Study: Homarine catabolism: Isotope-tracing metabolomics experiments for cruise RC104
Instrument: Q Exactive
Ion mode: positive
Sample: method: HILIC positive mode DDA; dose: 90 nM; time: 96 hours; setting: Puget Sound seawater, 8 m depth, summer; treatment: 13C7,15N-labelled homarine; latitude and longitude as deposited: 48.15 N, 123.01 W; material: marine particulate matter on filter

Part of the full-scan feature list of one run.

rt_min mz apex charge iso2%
9.91 144.0783 3.6e4 - -
9.91 753.0210 2.9e4 - -
9.93 196.0367 5.8e4 - -
9.93 183.0843 3.6e4 - -
9.93 131.7097 3.4e4 - -
9.93 132.4955 3.3e4 - -
9.93 261.1441 2.8e4 - -
9.93 159.0762 2.2e4 - -
9.93 91.0546 1.9e4 - -
9.93 164.1360 1.5e4 - -
9.93 247.1285 1.5e4 - -
9.93 115.0601 1.4e4 - -
9.93 157.9871 9.0e3 - -
9.95 95.0493 3.2e4 - -
9.95 151.0421 2.7e4 - -
9.95 218.1495 1.0e4 - -
9.95 172.0965 9.3e3 - -
9.97 755.0187 5.6e4 - -
9.97 123.0439 2.7e4 - -
9.97 132.0734 2.0e4 - -
9.97 207.0725 1.8e4 - -
9.97 135.1118 1.7e4 - -
9.97 576.0308 1.4e4 - -
9.97 213.0945 1.3e4 - -
9.97 195.1206 1.0e4 - -
9.97 236.9863 8.5e3 - -
9.97 208.1694 8.3e3 - -
9.99 144.0783 3.8e4 - -
9.99 386.1662 1.5e4 - -
9.99 656.0677 1.2e4 - -
9.99 381.9993 9.3e3 - -
9.99 142.1225 8.3e3 - -
10.01 84.0578 3.7e4 - -
10.01 288.2025 3.4e4 - -
10.01 177.0868 2.6e4 - -
10.01 322.1868 1.3e4 - -
10.01 110.0715 1.0e4 - -
10.03 735.0406 1.7e4 - -
10.03 142.0070 1.4e4 - -
10.03 147.0762 1.2e4 - -
10.03 216.0961 1.2e4 - -
10.03 207.0972 1.2e4 - -
10.05 190.1435 4.1e4 - -
10.05 223.0962 1.5e4 - -
10.07 150.0383 2.0e4 - -
10.07 132.4954 1.9e4 - -
10.07 242.2222 1.8e4 - -
10.07 165.1465 1.3e4 - -
10.10 86.0798 1.5e4 - -
10.10 153.9837 1.5e4 - -
10.10 183.9957 1.3e4 - -
10.10 185.9869 1.2e4 - -
10.12 718.0209 6.2e4 - -
10.12 174.0428 3.7e4 - -
10.12 551.5592 1.9e4 - -
10.12 119.0492 1.8e4 - -
10.12 831.1007 1.4e4 - -
10.14 135.0755 6.5e4 - -
10.14 720.0181 4.2e4 - -
10.14 574.0345 2.0e4 - -
10.14 197.0099 1.6e4 - -
10.14 734.0420 1.5e4 - -
10.15 91.0295 4.8e4 - -
10.15 179.0734 4.8e4 - -
10.15 135.0661 2.4e4 - -
10.15 191.0693 2.2e4 - -
10.15 711.5673 1.7e4 - -
10.15 175.1228 1.6e4 - -
10.18 102.0916 3.3e4 - -
10.18 443.0571 1.9e4 - -
10.18 306.0480 1.9e4 - -
10.18 61.0113 1.7e4 - -
10.18 200.0433 1.7e4 - -
10.18 111.0554 1.2e4 - -
10.20 716.0240 6.0e4 - -
10.20 105.0904 4.1e4 - -
10.20 88.0220 2.5e4 - -
10.20 215.0886 2.1e4 - -
10.20 107.0704 1.4e4 - -
10.22 395.0468 5.1e4 - -
10.22 120.0240 3.9e4 - -
10.22 134.6435 3.9e4 - -
10.22 73.0290 2.9e4 - -
10.22 164.1189 2.3e4 - -
10.22 871.5757 2.3e4 - -
10.22 62.0192 1.8e4 - -
10.22 579.5575 1.3e4 - -
10.24 114.0551 5.0e4 - -
10.24 878.0662 4.8e4 - -
10.24 134.9008 4.5e4 - -
10.24 658.0650 3.0e4 - -
10.24 147.1143 2.1e4 - -
10.24 157.0305 2.0e4 - -
10.24 833.0976 2.0e4 - -
10.24 155.9807 1.5e4 - -
10.25 604.0640 6.2e4 - -
10.25 163.1093 5.1e4 - -
10.25 389.0556 4.7e4 - -
10.25 450.0471 4.2e4 - -
10.25 821.0685 4.0e4 - -
